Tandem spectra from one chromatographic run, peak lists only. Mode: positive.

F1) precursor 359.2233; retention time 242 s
m/z | Int.
357.205 | 999
343.226 | 436
323.214 | 264
298.099 | 258
297.193 | 293
294.939 | 258
275.165 | 293
261.162 | 287
241.179 | 362
223.068 | 264
220.936 | 339
215.141 | 258
204.118 | 293
199.141 | 293
198.109 | 258
195.115 | 270
189.121 | 569
186.108 | 304
179.151 | 310
159.119 | 396
157.101 | 299
155.113 | 339
145.101 | 304
141.067 | 293
133.067 | 304
131.109 | 321
129.068 | 385
111.041 | 281

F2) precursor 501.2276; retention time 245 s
m/z | Int.
499.353 | 577
499.237 | 600
443.234 | 405
441.225 | 999
436.891 | 322
399.181 | 277
388.070 | 277
319.168 | 288
307.159 | 350
299.199 | 266
290.350 | 311
275.125 | 283
248.144 | 266
234.122 | 277
230.117 | 266
223.169 | 316
218.095 | 272
209.034 | 272
187.106 | 300
181.119 | 266
166.074 | 311
158.071 | 288
153.050 | 288
145.102 | 266
131.085 | 288
123.078 | 272
109.099 | 277
108.078 | 294

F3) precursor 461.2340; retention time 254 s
m/z | Int.
459.235 | 999
458.223 | 178
417.137 | 67
415.248 | 91
415.206 | 76
403.240 | 92
402.232 | 382
401.230 | 827
400.164 | 65
384.667 | 63
384.224 | 112
383.218 | 110
380.079 | 67
347.229 | 92
345.170 | 76
345.144 | 62
342.219 | 63
333.197 | 88
317.173 | 72
304.158 | 89
303.156 | 192
257.117 | 92
251.161 | 62
249.106 | 69
245.148 | 65
193.085 | 65
145.107 | 62
133.065 | 65

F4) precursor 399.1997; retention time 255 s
m/z | Int.
397.199 | 934
387.165 | 183
383.333 | 158
383.216 | 161
382.180 | 164
380.261 | 207
379.365 | 161
373.158 | 158
367.108 | 999
359.186 | 186
339.107 | 192
337.171 | 214
313.194 | 167
313.137 | 346
307.079 | 161
281.914 | 179
279.164 | 161
263.137 | 155
255.115 | 167
223.089 | 201
217.166 | 158
215.065 | 158
209.132 | 198
200.074 | 279
195.802 | 161
176.021 | 176
151.118 | 161
107.049 | 155

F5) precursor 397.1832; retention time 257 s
m/z | Int.
394.182 | 521
373.138 | 576
368.120 | 999
367.108 | 782
366.144 | 510
364.101 | 521
356.140 | 554
340.120 | 793
339.108 | 565
338.094 | 641
337.174 | 934
323.093 | 663
322.243 | 521
320.192 | 597
320.160 | 521
315.057 | 532
311.158 | 521
310.156 | 565
309.132 | 826
233.106 | 586
229.075 | 543
193.054 | 532
187.076 | 554
177.058 | 717
171.110 | 510
134.019 | 500
133.092 | 500
109.101 | 576

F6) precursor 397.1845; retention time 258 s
m/z | Int.
395.377 | 228
395.189 | 524
391.047 | 255
367.103 | 999
365.280 | 251
351.157 | 369
337.172 | 292
335.078 | 237
329.934 | 269
323.111 | 251
318.202 | 242
303.161 | 315
295.118 | 338
283.141 | 251
280.094 | 264
267.125 | 224
259.168 | 228
241.927 | 260
227.138 | 242
226.182 | 255
222.088 | 278
221.928 | 224
213.166 | 292
199.116 | 274
188.090 | 224
187.111 | 237
177.021 | 255
176.145 | 255

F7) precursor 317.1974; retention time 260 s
m/z | Int.
315.226 | 999
315.190 | 183
315.150 | 130
315.109 | 107
311.120 | 65
301.218 | 140
300.201 | 115
299.257 | 86
299.199 | 238
287.221 | 71
281.062 | 88
279.126 | 69
277.213 | 72
276.017 | 73
239.154 | 87
225.046 | 72
191.104 | 69
190.140 | 72
179.107 | 71
173.129 | 65
171.139 | 73
151.072 | 68
150.010 | 65
143.086 | 126
133.101 | 68
131.087 | 64
121.072 | 95
111.121 | 83

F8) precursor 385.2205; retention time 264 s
m/z | Int.
382.209 | 796
382.075 | 694
374.227 | 745
371.233 | 796
369.227 | 762
368.058 | 694
343.200 | 830
341.107 | 830
315.161 | 711
308.187 | 745
307.194 | 711
305.128 | 762
297.075 | 694
294.078 | 864
281.904 | 864
253.104 | 914
235.168 | 813
207.114 | 711
193.115 | 796
182.133 | 745
177.135 | 881
174.073 | 779
171.116 | 830
159.084 | 762
157.062 | 999
151.074 | 931
149.131 | 745
111.047 | 881

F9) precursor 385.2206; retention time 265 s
m/z | Int.
383.218 | 999
383.192 | 794
371.231 | 420
369.201 | 401
367.203 | 495
340.090 | 401
337.193 | 401
328.201 | 504
325.196 | 738
322.269 | 485
319.225 | 420
312.199 | 616
309.213 | 551
307.186 | 429
305.209 | 401
285.114 | 401
277.215 | 457
257.199 | 523
213.134 | 392
199.085 | 439
196.036 | 514
188.074 | 485
181.160 | 448
177.111 | 411
163.113 | 411
140.102 | 532
130.079 | 411
115.055 | 467

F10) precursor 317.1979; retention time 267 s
m/z | Int.
315.227 | 406
315.191 | 68
315.106 | 80
300.207 | 303
299.200 | 999
283.105 | 50
279.228 | 78
273.187 | 197
271.214 | 48
264.077 | 49
257.112 | 59
255.176 | 47
250.137 | 48
247.111 | 65
242.925 | 50
237.932 | 47
237.143 | 120
232.957 | 51
215.135 | 49
203.109 | 54
193.082 | 47
173.116 | 49
167.107 | 46
164.154 | 53
147.121 | 49
139.049 | 46
119.088 | 46
103.123 | 49

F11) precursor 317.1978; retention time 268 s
m/z | Int.
315.226 | 577
315.193 | 152
315.157 | 91
300.199 | 164
299.265 | 72
299.197 | 999
280.232 | 89
273.997 | 69
273.217 | 64
273.181 | 121
248.741 | 76
237.162 | 65
232.936 | 70
227.966 | 76
227.175 | 83
215.144 | 64
213.129 | 83
201.126 | 77
191.140 | 64
185.130 | 64
185.046 | 67
177.084 | 67
169.099 | 72
147.002 | 69
119.083 | 73
113.097 | 69
109.064 | 77
107.086 | 63

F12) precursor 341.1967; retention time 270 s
m/z | Int.
339.188 | 999
327.203 | 110
325.211 | 156
324.196 | 127
323.198 | 506
321.189 | 156
321.123 | 87
313.196 | 97
307.162 | 89
303.199 | 95
266.973 | 100
263.175 | 102
257.192 | 108
217.075 | 86
203.989 | 95
193.013 | 89
188.065 | 95
180.063 | 91
179.111 | 87
170.978 | 87
168.034 | 87
159.079 | 93
157.102 | 87
151.086 | 102
136.182 | 95
133.104 | 113
125.095 | 95
109.099 | 151

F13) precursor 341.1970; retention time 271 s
m/z | Int.
339.191 | 999
324.203 | 148
323.195 | 244
321.240 | 92
321.188 | 124
318.691 | 96
300.143 | 88
297.144 | 86
279.080 | 86
264.139 | 98
263.163 | 86
255.201 | 92
229.123 | 98
225.126 | 102
220.153 | 86
219.144 | 126
211.120 | 120
197.115 | 86
177.129 | 88
173.139 | 104
168.112 | 100
163.074 | 140
145.103 | 112
141.074 | 108
133.101 | 120
121.101 | 110
119.059 | 96
117.070 | 104

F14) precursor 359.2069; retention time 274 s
m/z | Int.
357.252 | 999
357.200 | 906
345.180 | 586
341.216 | 693
339.253 | 586
323.251 | 599
319.228 | 573
305.250 | 599
299.182 | 666
297.219 | 666
293.720 | 639
284.059 | 599
281.163 | 639
275.161 | 679
266.128 | 613
229.169 | 573
221.072 | 573
213.093 | 599
206.095 | 559
204.083 | 733
200.900 | 666
185.133 | 639
179.103 | 559
162.973 | 666
149.094 | 693
145.061 | 573
118.080 | 720
58.911 | 733

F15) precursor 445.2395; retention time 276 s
m/z | Int.
443.302 | 112
443.239 | 999
443.057 | 107
442.234 | 109
442.190 | 128
426.241 | 109
399.284 | 107
399.226 | 175
385.235 | 186
384.232 | 128
383.223 | 592
369.166 | 119
355.139 | 112
353.191 | 109
332.168 | 112
330.133 | 107
320.036 | 116
317.201 | 130
259.111 | 123
235.107 | 121
217.082 | 116
204.078 | 121
196.114 | 107
193.077 | 119
181.098 | 151
135.117 | 114
101.000 | 105
79.992 | 114

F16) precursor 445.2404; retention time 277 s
m/z | Int.
443.240 | 999
442.293 | 209
430.228 | 199
427.249 | 199
423.141 | 234
401.335 | 199
398.207 | 204
395.127 | 199
387.224 | 296
383.217 | 204
382.196 | 199
377.325 | 199
364.185 | 209
355.165 | 199
341.180 | 239
323.194 | 204
297.148 | 265
292.160 | 199
290.045 | 245
273.112 | 229
266.115 | 265
251.069 | 245
249.108 | 214
246.936 | 224
205.094 | 245
199.113 | 275
197.132 | 224
122.033 | 219

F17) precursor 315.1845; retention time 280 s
m/z | Int.
313.218 | 106
313.193 | 142
297.172 | 71
273.056 | 76
269.191 | 106
233.103 | 66
227.143 | 67
225.118 | 66
214.132 | 122
213.127 | 258
209.134 | 88
200.125 | 69
199.116 | 215
189.118 | 72
188.115 | 182
187.112 | 999
185.140 | 68
176.040 | 66
171.080 | 224
170.040 | 71
157.067 | 199
153.072 | 80
147.081 | 101
144.040 | 66
135.079 | 66
131.093 | 66
127.077 | 71
109.099 | 69

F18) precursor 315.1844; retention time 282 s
m/z | Int.
300.219 | 54
297.213 | 57
296.246 | 53
295.066 | 64
294.216 | 66
277.215 | 123
276.123 | 53
269.197 | 114
253.092 | 59
249.146 | 60
227.137 | 71
213.127 | 126
202.138 | 62
201.126 | 67
199.113 | 57
188.117 | 75
187.111 | 999
171.082 | 102
170.029 | 55
159.116 | 96
157.066 | 122
153.092 | 78
148.084 | 66
147.077 | 74
145.065 | 64
131.081 | 56
125.102 | 52
120.095 | 57

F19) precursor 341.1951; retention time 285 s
m/z | Int.
339.192 | 269
325.219 | 149
323.199 | 269
319.073 | 149
318.131 | 132
303.983 | 144
303.186 | 113
302.157 | 120
301.219 | 120
301.145 | 116
278.231 | 142
278.184 | 550
277.179 | 999
273.175 | 128
257.119 | 113
239.156 | 120
199.136 | 128
193.102 | 118
175.115 | 118
171.950 | 116
167.107 | 113
166.082 | 142
149.105 | 113
137.060 | 156
135.083 | 118
133.099 | 177
125.098 | 191
48.907 | 125

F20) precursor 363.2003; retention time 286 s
m/z | Int.
361.234 | 999
361.197 | 379
361.161 | 356
345.251 | 236
345.190 | 222
343.237 | 264
330.177 | 268
325.230 | 236
324.355 | 217
317.244 | 217
297.193 | 426
293.121 | 324
280.179 | 310
279.179 | 310
241.178 | 241
226.954 | 264
222.118 | 222
195.115 | 236
186.000 | 241
183.069 | 231
177.103 | 282
167.092 | 208
150.989 | 268
145.098 | 291
143.084 | 222
137.099 | 208
117.074 | 208
109.101 | 268

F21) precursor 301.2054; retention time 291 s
m/z | Int.
299.196 | 366
287.107 | 319
283.208 | 403
273.187 | 418
265.197 | 785
259.172 | 418
255.177 | 659
237.160 | 324
203.112 | 330
199.146 | 413
189.167 | 361
187.146 | 335
177.094 | 455
173.132 | 983
171.121 | 309
169.100 | 424
161.133 | 811
159.113 | 518
155.089 | 481
144.087 | 314
137.098 | 481
131.084 | 999
129.070 | 533
121.101 | 309
119.087 | 450
117.069 | 649
105.068 | 403
91.052 | 439

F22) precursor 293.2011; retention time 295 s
m/z | Int.
291.194 | 226
277.185 | 192
276.204 | 418
275.202 | 999
273.219 | 131
257.190 | 145
247.205 | 131
229.193 | 215
219.174 | 691
209.154 | 165
203.146 | 121
191.143 | 168
185.132 | 217
183.115 | 147
161.098 | 142
160.134 | 651
159.117 | 224
147.116 | 220
137.060 | 133
135.124 | 180
133.097 | 175
131.085 | 154
121.103 | 166
117.070 | 140
107.085 | 215
105.069 | 311
93.069 | 205
91.052 | 213

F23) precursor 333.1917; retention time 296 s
m/z | Int.
331.265 | 33
331.183 | 41
316.201 | 49
315.192 | 109
304.160 | 41
288.170 | 45
287.162 | 286
286.147 | 32
276.212 | 31
275.203 | 61
258.190 | 38
248.140 | 43
247.131 | 262
245.152 | 30
235.130 | 74
208.102 | 142
207.099 | 999
206.127 | 316
204.106 | 43
173.091 | 40
134.065 | 32
133.061 | 55

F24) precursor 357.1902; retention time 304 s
m/z | Int.
355.188 | 207
340.166 | 154
339.192 | 310
339.160 | 356
337.251 | 139
337.068 | 122
313.167 | 253
312.163 | 251
311.246 | 124
311.162 | 999
310.145 | 143
299.163 | 152
270.179 | 114
267.175 | 118
259.128 | 139
229.121 | 238
227.057 | 141
203.106 | 112
189.086 | 152
181.086 | 120
157.062 | 116
153.131 | 122
153.047 | 137
149.102 | 126
149.065 | 112
133.104 | 114
133.062 | 120
131.087 | 120

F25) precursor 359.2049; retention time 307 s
m/z | Int.
357.203 | 999
357.176 | 529
343.225 | 257
341.292 | 257
325.211 | 245
317.226 | 253
317.184 | 233
311.161 | 342
310.678 | 226
289.073 | 237
288.920 | 447
277.176 | 303
275.161 | 249
271.127 | 404
259.130 | 451
231.139 | 420
230.132 | 482
225.136 | 233
213.129 | 323
210.054 | 222
189.087 | 498
187.116 | 237
183.114 | 237
161.106 | 226
137.061 | 233
129.074 | 362
111.083 | 229
92.920 | 233

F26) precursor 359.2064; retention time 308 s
m/z | Int.
357.268 | 394
357.201 | 999
356.281 | 612
343.222 | 382
339.184 | 382
339.158 | 642
311.161 | 345
298.190 | 412
277.178 | 551
275.158 | 376
271.130 | 921
237.131 | 321
231.133 | 442
230.127 | 654
226.134 | 321
209.129 | 339
199.154 | 382
199.110 | 327
189.129 | 587
187.148 | 333
170.118 | 357
169.112 | 369
159.072 | 315
153.891 | 315
144.097 | 357
132.059 | 315
131.052 | 388
122.069 | 333

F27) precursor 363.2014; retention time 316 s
m/z | Int.
361.233 | 999
361.162 | 430
347.192 | 880
345.263 | 530
318.110 | 410
306.194 | 450
303.199 | 430
301.220 | 460
299.214 | 489
287.158 | 440
278.221 | 430
275.165 | 430
254.081 | 560
248.180 | 420
247.140 | 450
229.116 | 410
227.096 | 550
185.097 | 530
183.115 | 840
161.096 | 430
159.081 | 440
157.100 | 440
156.088 | 560
140.062 | 550
131.084 | 410
119.088 | 570
93.066 | 530
92.057 | 430

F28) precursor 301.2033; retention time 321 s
m/z | Int.
299.199 | 999
299.163 | 585
299.103 | 278
285.219 | 282
283.207 | 328
281.186 | 310
273.181 | 239
265.191 | 239
255.175 | 303
245.153 | 271
239.188 | 314
209.137 | 353
201.162 | 228
195.117 | 221
187.147 | 221
183.117 | 507
168.104 | 232
161.132 | 368
159.117 | 724
155.103 | 321
149.098 | 396
147.116 | 342
145.100 | 314
135.114 | 339
133.100 | 503
131.086 | 514
121.099 | 435
117.070 | 460

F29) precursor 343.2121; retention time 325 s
m/z | Int.
341.207 | 999
328.162 | 102
327.229 | 212
327.206 | 102
313.205 | 106
301.082 | 99
281.191 | 118
279.114 | 99
277.182 | 131
273.207 | 102
267.149 | 108
257.167 | 142
248.092 | 99
246.033 | 106
231.178 | 111
223.139 | 124
207.114 | 108
188.115 | 106
173.066 | 108
169.102 | 97
163.075 | 156
161.108 | 118
149.126 | 113
143.081 | 108
137.082 | 120
135.081 | 113
129.067 | 192
117.072 | 99

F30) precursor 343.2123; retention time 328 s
m/z | Int.
341.206 | 999
326.227 | 362
326.189 | 281
325.212 | 568
303.012 | 294
283.098 | 312
278.888 | 343
273.151 | 275
266.986 | 294
265.191 | 294
264.945 | 319
225.228 | 287
225.165 | 387
221.125 | 319
219.106 | 312
211.146 | 343
209.097 | 512
201.165 | 275
201.078 | 300
190.131 | 368
189.118 | 300
181.103 | 281
155.140 | 306
151.006 | 319
146.096 | 325
144.080 | 294
141.053 | 362
125.102 | 418

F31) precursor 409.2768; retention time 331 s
m/z | Int.
407.342 | 385
407.274 | 999
407.233 | 687
407.190 | 642
407.152 | 385
394.206 | 385
391.217 | 495
383.154 | 403
370.219 | 376
365.216 | 403
364.159 | 467
352.283 | 422
341.206 | 678
335.237 | 477
333.258 | 449
333.109 | 394
331.203 | 367
331.114 | 440
319.267 | 532
292.899 | 394
277.136 | 376
264.158 | 413
251.047 | 403
245.107 | 504
239.174 | 385
157.057 | 422
151.072 | 394
118.075 | 431

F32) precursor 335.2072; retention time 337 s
m/z | Int.
333.203 | 71
333.178 | 34
318.218 | 78
317.210 | 100
294.246 | 38
259.203 | 53
248.131 | 51
247.132 | 403
223.129 | 46
219.135 | 35
207.132 | 117
207.100 | 88
206.128 | 999
205.121 | 41
163.108 | 34
153.088 | 55
147.117 | 36
135.078 | 261

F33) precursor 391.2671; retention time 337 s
m/z | Int.
389.272 | 193
389.242 | 183
389.110 | 204
372.232 | 162
369.190 | 545
367.168 | 183
328.234 | 165
301.186 | 186
298.130 | 169
295.226 | 165
275.166 | 165
267.068 | 197
264.162 | 162
257.151 | 169
244.180 | 190
243.142 | 155
239.099 | 215
227.057 | 208
219.131 | 179
189.159 | 172
178.034 | 162
168.037 | 200
163.153 | 208
149.023 | 999
134.067 | 155
133.099 | 183
127.109 | 172
115.962 | 162

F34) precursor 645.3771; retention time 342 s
m/z | Int.
617.123 | 79
587.918 | 81
505.301 | 106
369.199 | 103
368.234 | 81
367.154 | 83
361.245 | 76
355.229 | 71
354.216 | 79
353.167 | 71
351.186 | 176
339.197 | 129
336.224 | 141
335.219 | 999
333.175 | 149
332.191 | 71
319.257 | 92
318.212 | 118
317.207 | 365
303.241 | 81
291.127 | 71
264.129 | 81
259.175 | 78
248.144 | 75
247.130 | 194
241.070 | 84
207.099 | 238
171.030 | 81

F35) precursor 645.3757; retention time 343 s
m/z | Int.
583.280 | 74
533.049 | 68
527.270 | 79
506.288 | 67
505.286 | 99
417.116 | 65
388.204 | 65
369.185 | 77
365.204 | 74
351.174 | 92
344.148 | 65
336.223 | 202
335.219 | 999
333.165 | 100
318.210 | 106
317.209 | 110
299.155 | 73
275.109 | 76
273.184 | 65
264.113 | 67
259.210 | 67
243.086 | 65
229.072 | 108
223.068 | 76
215.106 | 71
208.103 | 109
207.099 | 413
129.068 | 70

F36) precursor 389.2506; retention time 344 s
m/z | Int.
387.251 | 999
386.296 | 106
371.226 | 177
369.181 | 113
368.016 | 127
367.155 | 150
363.202 | 108
351.230 | 138
351.137 | 108
349.149 | 150
347.121 | 113
327.700 | 106
321.244 | 129
257.109 | 173
255.179 | 120
247.094 | 131
243.142 | 129
238.131 | 124
229.071 | 108
221.146 | 120
176.153 | 120
159.021 | 117
150.031 | 104
149.024 | 532
137.094 | 106
98.974 | 159
97.061 | 129
63.089 | 124

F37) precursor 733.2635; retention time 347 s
m/z | Int.
731.400 | 351
717.295 | 286
716.284 | 281
715.277 | 718
696.318 | 265
685.257 | 356
684.248 | 286
656.259 | 621
655.259 | 999
610.039 | 286
609.211 | 319
584.718 | 319
561.241 | 319
517.224 | 265
503.241 | 265
439.195 | 270
405.221 | 394
404.135 | 286
391.320 | 292
391.288 | 367
389.205 | 594
317.217 | 275
272.120 | 405
223.065 | 292
178.103 | 259
175.114 | 378
175.076 | 319
137.096 | 259

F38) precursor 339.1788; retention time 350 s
m/z | Int.
337.232 | 999
337.198 | 768
337.108 | 621
334.120 | 484
322.838 | 515
305.250 | 494
303.238 | 810
302.230 | 505
301.148 | 484
292.208 | 978
292.112 | 494
284.103 | 494
283.124 | 494
259.121 | 505
258.228 | 505
251.048 | 673
235.137 | 568
228.096 | 505
215.179 | 536
198.107 | 558
191.105 | 494
185.127 | 494
183.107 | 484
179.077 | 568
158.971 | 484
149.090 | 494
145.095 | 884
143.992 | 536

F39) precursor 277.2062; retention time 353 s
m/z | Int.
275.114 | 634
232.173 | 286
231.208 | 365
231.174 | 771
221.157 | 278
213.164 | 783
203.181 | 261
203.145 | 344
199.146 | 290
189.161 | 999
175.108 | 464
163.109 | 369
161.132 | 348
160.117 | 356
155.108 | 315
151.113 | 481
149.133 | 352
148.119 | 331
147.118 | 709
135.117 | 883
135.076 | 302
133.100 | 974
123.118 | 377
121.099 | 659
119.085 | 452
109.100 | 365
107.085 | 551
95.085 | 323

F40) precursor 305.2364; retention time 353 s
m/z | Int.
303.231 | 999
287.237 | 123
285.220 | 318
277.215 | 114
267.208 | 154
249.180 | 123
221.149 | 112
219.139 | 212
201.162 | 137
183.114 | 166
181.124 | 110
171.112 | 183
163.145 | 158
161.130 | 114
159.115 | 160
150.131 | 129
149.134 | 299
145.099 | 122
145.071 | 118
135.115 | 303
133.106 | 166
131.084 | 183
121.100 | 154
117.065 | 143
107.083 | 230
105.070 | 210
93.070 | 187
91.055 | 164

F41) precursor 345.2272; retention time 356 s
m/z | Int.
343.225 | 999
327.230 | 286
326.219 | 133
325.217 | 271
322.137 | 84
303.225 | 105
283.172 | 72
273.224 | 72
247.171 | 75
245.155 | 136
237.163 | 68
223.149 | 92
216.111 | 75
213.125 | 105
193.096 | 68
185.143 | 77
183.115 | 97
169.101 | 96
165.091 | 72
157.103 | 108
148.114 | 75
141.070 | 68
133.100 | 68
121.092 | 81
109.102 | 67
103.057 | 68
67.937 | 80
55.984 | 75

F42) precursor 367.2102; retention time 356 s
m/z | Int.
365.208 | 235
365.117 | 258
351.230 | 413
350.272 | 241
349.214 | 999
348.190 | 298
347.251 | 224
331.270 | 241
322.126 | 224
308.269 | 224
304.122 | 270
302.991 | 235
297.958 | 247
274.205 | 224
268.139 | 230
260.940 | 373
254.121 | 293
235.064 | 270
197.046 | 270
189.132 | 293
149.095 | 230
147.113 | 247
143.110 | 345
139.091 | 235
135.116 | 253
135.074 | 258
135.014 | 230
122.044 | 218

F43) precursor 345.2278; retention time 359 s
m/z | Int.
343.322 | 91
343.222 | 999
343.181 | 163
342.807 | 108
329.241 | 113
328.224 | 144
327.230 | 196
325.219 | 258
323.209 | 97
319.164 | 120
303.234 | 99
301.211 | 138
282.198 | 90
278.154 | 91
221.140 | 90
187.147 | 84
175.117 | 208
175.075 | 88
173.132 | 84
167.107 | 86
165.019 | 91
164.113 | 86
143.087 | 106
141.068 | 97
137.094 | 86
135.079 | 91
131.088 | 93
107.051 | 97

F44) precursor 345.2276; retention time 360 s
m/z | Int.
343.225 | 999
343.178 | 148
329.243 | 228
327.227 | 419
326.204 | 118
325.211 | 384
325.151 | 95
322.651 | 113
322.133 | 146
313.128 | 148
283.161 | 116
279.224 | 88
271.194 | 86
259.159 | 86
237.094 | 93
197.140 | 91
195.115 | 156
189.126 | 86
187.073 | 86
173.134 | 163
169.100 | 138
167.110 | 91
165.070 | 86
149.099 | 86
147.130 | 83
135.083 | 90
120.050 | 88
105.072 | 166

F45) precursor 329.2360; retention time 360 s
m/z | Int.
327.232 | 999
312.234 | 214
310.313 | 146
293.225 | 387
291.207 | 149
287.191 | 168
285.921 | 160
281.193 | 152
263.209 | 244
243.139 | 225
219.139 | 233
215.174 | 198
213.163 | 190
211.152 | 203
205.084 | 157
185.129 | 165
173.137 | 171
171.117 | 149
161.130 | 157
160.125 | 157
159.121 | 179
149.130 | 187
149.020 | 165
145.061 | 152
135.117 | 222
133.100 | 431
131.085 | 176
117.070 | 238

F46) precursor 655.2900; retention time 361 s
m/z | Int.
653.426 | 260
627.263 | 394
614.116 | 291
596.291 | 466
595.381 | 315
595.290 | 999
563.259 | 363
535.647 | 285
535.267 | 327
476.247 | 351
449.194 | 254
429.202 | 279
403.247 | 400
402.129 | 266
379.241 | 272
367.219 | 279
361.235 | 400
329.660 | 345
321.158 | 345
307.124 | 272
304.062 | 291
238.101 | 327
229.194 | 315
228.956 | 297
228.074 | 309
218.143 | 266
199.141 | 254
185.059 | 285

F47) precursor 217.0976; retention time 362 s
m/z | Int.
215.173 | 489
215.087 | 999
199.995 | 422
199.121 | 688
197.096 | 466
193.137 | 477
191.980 | 433
186.092 | 455
185.105 | 611
185.086 | 588
178.073 | 444
174.136 | 455
160.034 | 389
159.111 | 389
158.963 | 444
158.086 | 633
145.102 | 477
141.093 | 489
137.040 | 588
117.072 | 400
93.072 | 489

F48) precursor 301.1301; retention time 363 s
m/z | Int.
299.135 | 681
285.278 | 483
283.047 | 516
281.039 | 527
258.281 | 461
245.154 | 999
243.141 | 604
243.098 | 483
235.165 | 516
234.159 | 571
231.938 | 505
208.221 | 516
205.128 | 538
204.180 | 472
201.123 | 483
200.164 | 494
200.100 | 582
193.121 | 494
183.119 | 494
182.956 | 472
178.124 | 483
159.114 | 450
157.103 | 538
149.133 | 560
149.102 | 472
147.116 | 494
145.101 | 560
103.030 | 571

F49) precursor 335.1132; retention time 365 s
m/z | Int.
333.201 | 185
333.158 | 110
315.237 | 68
313.223 | 108
301.224 | 90
291.191 | 79
287.163 | 121
280.146 | 76
279.063 | 113
271.175 | 70
255.144 | 68
248.166 | 90
247.162 | 279
246.158 | 999
245.117 | 92
235.135 | 79
234.141 | 72
220.144 | 74
215.927 | 70
206.121 | 106
205.118 | 113
191.138 | 74
179.098 | 83
165.088 | 108
144.116 | 72
140.992 | 79
135.081 | 92
56.989 | 74

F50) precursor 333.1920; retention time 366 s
m/z | Int.
331.226 | 90
331.193 | 48
315.188 | 51
309.105 | 35
288.168 | 57
287.162 | 237
278.150 | 113
263.198 | 40
247.163 | 227
247.137 | 58
246.159 | 999
245.150 | 61
240.271 | 43
219.212 | 35
214.951 | 47
209.112 | 52
205.119 | 169
205.025 | 44
191.106 | 38
189.164 | 35
184.072 | 35
178.917 | 36
165.089 | 68
163.148 | 35
155.088 | 38
152.080 | 41
148.119 | 37
110.035 | 47

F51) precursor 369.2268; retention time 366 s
m/z | Int.
367.284 | 423
367.224 | 999
357.174 | 414
352.238 | 450
351.223 | 738
350.276 | 513
336.283 | 396
325.215 | 378
323.208 | 423
313.121 | 495
306.187 | 459
305.247 | 414
289.174 | 378
285.134 | 468
282.174 | 405
275.152 | 837
275.089 | 378
239.137 | 450
223.157 | 756
210.109 | 396
207.102 | 450
199.071 | 414
191.135 | 414
187.079 | 486
173.129 | 378
149.063 | 378
149.027 | 396
145.105 | 513

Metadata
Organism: Cyanobacteria
Acquired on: maXis
Preparation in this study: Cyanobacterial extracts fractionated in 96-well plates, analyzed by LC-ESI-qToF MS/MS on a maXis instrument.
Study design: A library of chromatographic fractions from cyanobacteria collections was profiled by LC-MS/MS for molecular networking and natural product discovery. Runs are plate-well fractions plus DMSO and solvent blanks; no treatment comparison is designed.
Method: LC-ESI-qToF MS/MS, maXis
Data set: Cyanobacteria
